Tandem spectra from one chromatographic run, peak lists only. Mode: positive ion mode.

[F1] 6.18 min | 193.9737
58.0654   0.397
83.8991   0.092
105.0369   0.153
111.0116   0.095
123.1193   0.102
135.0441   1.000

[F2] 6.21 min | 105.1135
58.0655   0.006
59.0688   0.008
60.0811   0.109
61.0844   0.148
105.1105   1.000

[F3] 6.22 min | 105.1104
58.0655   0.008
59.0688   0.010
60.0811   0.109
61.0844   0.151
105.1105   1.000

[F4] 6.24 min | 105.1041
58.0654   0.065
59.0688   0.071
60.0811   0.744
61.0844   1.000

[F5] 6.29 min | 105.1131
58.0654   0.006
59.0687   0.008
60.0811   0.106
61.0844   0.155
105.1104   1.000

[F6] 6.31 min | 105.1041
58.0656   0.051
59.0688   0.054
60.0811   0.631
61.0844   1.000

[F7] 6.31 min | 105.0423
58.0655   0.047
59.0687   0.059
60.0811   0.681
61.0844   1.000

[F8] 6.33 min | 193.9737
58.0655   0.419
105.0372   0.093
135.0440   1.000
152.9479   0.095
175.8131   0.100

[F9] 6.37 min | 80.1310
56.0195   0.131
61.0922   0.280
62.0888   1.000

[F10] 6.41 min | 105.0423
58.0653   0.045
59.0688   0.061
60.0811   0.700
61.0844   1.000

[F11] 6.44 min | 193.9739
58.0654   0.493
76.0148   0.084
85.0924   0.088
135.0438   1.000
144.1553   0.110
147.8682   0.100

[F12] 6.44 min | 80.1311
58.0703   0.063
60.0750   0.086
60.0860   0.027
61.0922   0.424
62.0890   1.000

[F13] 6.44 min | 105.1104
58.0654   0.007
59.0688   0.009
60.0811   0.103
61.0845   0.159
105.1105   1.000

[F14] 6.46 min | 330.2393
56.9651   0.069
141.1626   0.046
182.0936   0.067
200.1048   0.299
218.1157   0.130
289.2131   0.270
307.2237   1.000
325.2324   0.059

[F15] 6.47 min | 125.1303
55.0765   0.040
61.0921   0.094
69.0377   0.038
84.0444   0.372
84.9598   1.000
102.9702   0.062
125.1303   0.049

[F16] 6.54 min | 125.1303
61.0923   0.178
84.0444   0.730
84.9598   1.000
102.9705   0.070

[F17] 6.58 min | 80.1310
58.0703   0.056
60.0749   0.095
61.0922   0.371
62.0890   1.000

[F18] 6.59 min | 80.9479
61.0921   0.361
62.0890   1.000
62.0924   0.163
74.9924   0.099
80.9479   0.712

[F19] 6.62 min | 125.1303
61.0923   0.189
62.0889   0.055
84.0445   0.821
84.9597   1.000
125.1305   0.103

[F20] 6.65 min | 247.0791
124.0871   0.265
136.0618   0.044
221.0968   0.028
229.0982   0.127
247.0789   1.000

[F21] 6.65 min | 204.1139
85.0285   1.000
138.0546   0.274
148.9801   0.281
155.8015   0.309

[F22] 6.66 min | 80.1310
54.9884   0.018
58.0704   0.071
60.0749   0.109
60.0858   0.022
61.0922   0.386
62.0890   1.000
63.0952   0.020

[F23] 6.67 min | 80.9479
61.0922   0.207
62.0890   1.000
63.0923   0.213
64.9146   0.101
80.9480   0.795

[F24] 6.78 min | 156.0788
58.0656   0.014
74.9309   0.031
95.0605   0.053
96.0573   0.016
96.0637   0.127
138.0747   1.000

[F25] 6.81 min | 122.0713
81.0447   0.595
122.0712   1.000

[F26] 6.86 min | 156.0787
74.9309   0.014
95.0604   0.058
96.0575   0.020
96.0637   0.129
137.0706   0.011
138.0748   1.000

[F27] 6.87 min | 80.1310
59.9768   0.175
61.0920   0.451
62.0890   1.000
67.9668   0.149

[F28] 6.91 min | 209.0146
55.0450   0.028
82.0526   0.105
86.9657   0.029
94.0428   0.034
109.0762   0.184
110.0839   0.182
145.0690   0.063
209.0148   1.000

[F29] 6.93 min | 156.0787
58.0656   0.012
74.9311   0.015
95.0605   0.056
96.0574   0.019
96.0637   0.133
137.0713   0.016
138.0747   1.000

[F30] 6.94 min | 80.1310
61.0920   0.043
62.0889   0.169
62.0984   1.000
80.1310   0.774

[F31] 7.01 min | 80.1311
60.3139   0.025
61.0922   0.060
62.0890   0.132
62.0984   1.000
73.2978   0.025
80.1311   0.713

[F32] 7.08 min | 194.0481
58.0655   0.265
70.0652   1.000
135.0442   0.725
194.0484   0.242

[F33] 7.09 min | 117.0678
58.0655   0.012
59.0733   0.026
70.0653   0.286
71.0686   1.000

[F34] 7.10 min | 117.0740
59.0732   0.012
70.0653   0.285
71.0686   1.000
117.0742   0.374

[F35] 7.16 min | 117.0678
70.0653   0.291
71.0686   1.000

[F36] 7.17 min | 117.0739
70.0652   0.308
71.0685   1.000
117.0741   0.408

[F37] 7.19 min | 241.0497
58.0652   0.042
70.0652   0.184
84.9596   0.107
116.0705   0.046
154.0168   0.050
172.0280   0.086
190.0385   0.061
200.0231   1.000
200.8989   0.046
218.0341   0.242

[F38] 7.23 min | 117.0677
70.0652   0.282
71.0685   1.000

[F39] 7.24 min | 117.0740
59.0733   0.012
70.0653   0.312
71.0686   1.000
117.0742   0.394

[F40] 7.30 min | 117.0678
58.0656   0.016
59.0733   0.023
70.0653   0.283
71.0686   1.000
100.0759   0.011

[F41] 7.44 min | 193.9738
58.0655   0.372
70.0653   0.090
135.0441   1.000

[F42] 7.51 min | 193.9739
58.0654   0.417
70.0652   0.052
133.1491   0.045
135.0442   1.000

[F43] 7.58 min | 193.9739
58.0655   0.404
135.0441   1.000
152.9477   0.032
170.9589   0.037

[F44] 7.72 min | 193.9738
58.0655   0.392
70.9050   0.033
111.9719   0.030
135.0442   1.000
152.9482   0.055

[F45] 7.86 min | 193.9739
58.0654   0.431
71.0700   0.032
84.8799   0.034
132.0717   0.035
135.0441   1.000
152.9471   0.036

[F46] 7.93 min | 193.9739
58.0655   0.351
88.8895   0.030
135.0441   1.000
176.9376   0.033

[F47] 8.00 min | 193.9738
58.0654   0.357
135.0441   1.000
152.9468   0.053
160.1085   0.030

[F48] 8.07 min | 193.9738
58.0655   0.373
89.9270   0.033
135.0441   1.000
172.0595   0.034

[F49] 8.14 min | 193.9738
58.0654   0.354
135.0442   1.000
185.8070   0.030

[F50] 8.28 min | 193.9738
53.9502   0.028
58.0655   0.395
73.9706   0.032
135.0441   1.000
140.8934   0.032

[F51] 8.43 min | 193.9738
58.0655   0.397
70.8780   0.023
135.0442   1.000

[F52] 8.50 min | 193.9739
58.0654   0.339
135.0442   1.000

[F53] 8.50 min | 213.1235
70.0653   1.000
77.0536   0.044
116.0709   0.282
210.2231   0.073
213.1251   0.578

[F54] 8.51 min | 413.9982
163.9688   0.087
181.9792   0.226
199.9905   0.126
245.1304   0.050
288.9840   1.000
306.9946   0.933
330.0080   0.049
330.3331   0.037
413.9990   0.448

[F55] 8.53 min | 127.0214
71.0206   0.037
84.9592   0.062
85.9635   0.059
108.0113   0.056
109.0159   1.000
109.9999   0.049
110.0070   0.219
115.0962   0.039

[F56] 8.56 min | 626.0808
77.0692   0.024
97.0597   0.026
120.0760   0.023
126.0220   1.000
148.0031   0.038
211.0986   0.033
251.0370   0.877
376.0489   0.140
416.9850   0.029
428.3756   0.025

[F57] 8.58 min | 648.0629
70.9549   0.015
148.0040   1.000
169.9056   0.021
250.8347   0.016
264.2685   0.041
273.0187   0.285
398.0334   0.437
523.0461   0.044

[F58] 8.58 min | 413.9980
72.0201   0.027
141.0479   0.039
163.9685   0.056
181.9795   0.291
199.9893   0.102
288.9472   0.059
288.9839   1.000
306.9540   0.039
306.9942   0.956
330.0092   0.062
413.9973   0.431

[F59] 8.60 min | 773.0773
148.0040   1.000
184.0739   0.021
273.0186   0.170
273.0494   0.018
398.0336   0.495
522.9548   0.011
523.0480   0.323
523.1360   0.014

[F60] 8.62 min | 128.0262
108.0110   0.060
110.0073   1.000
110.9910   0.051

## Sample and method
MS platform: Q Exactive HF
Study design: Study of how the MYC co-factor Host Cell Factor-1 contributes to MYC-driven gene expression in a B cell lymphoma model using loss and gain of function.
Preparation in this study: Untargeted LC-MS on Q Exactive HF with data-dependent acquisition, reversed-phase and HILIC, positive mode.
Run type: pooled QC
Method: HILIC, positive mode, DDA
Project: Metabolomics Workbench ST001429 - GNPS MYC regulates ribosome biogenesis and mitochondrial gene expression programs through its interaction with Host Cell Factor-1
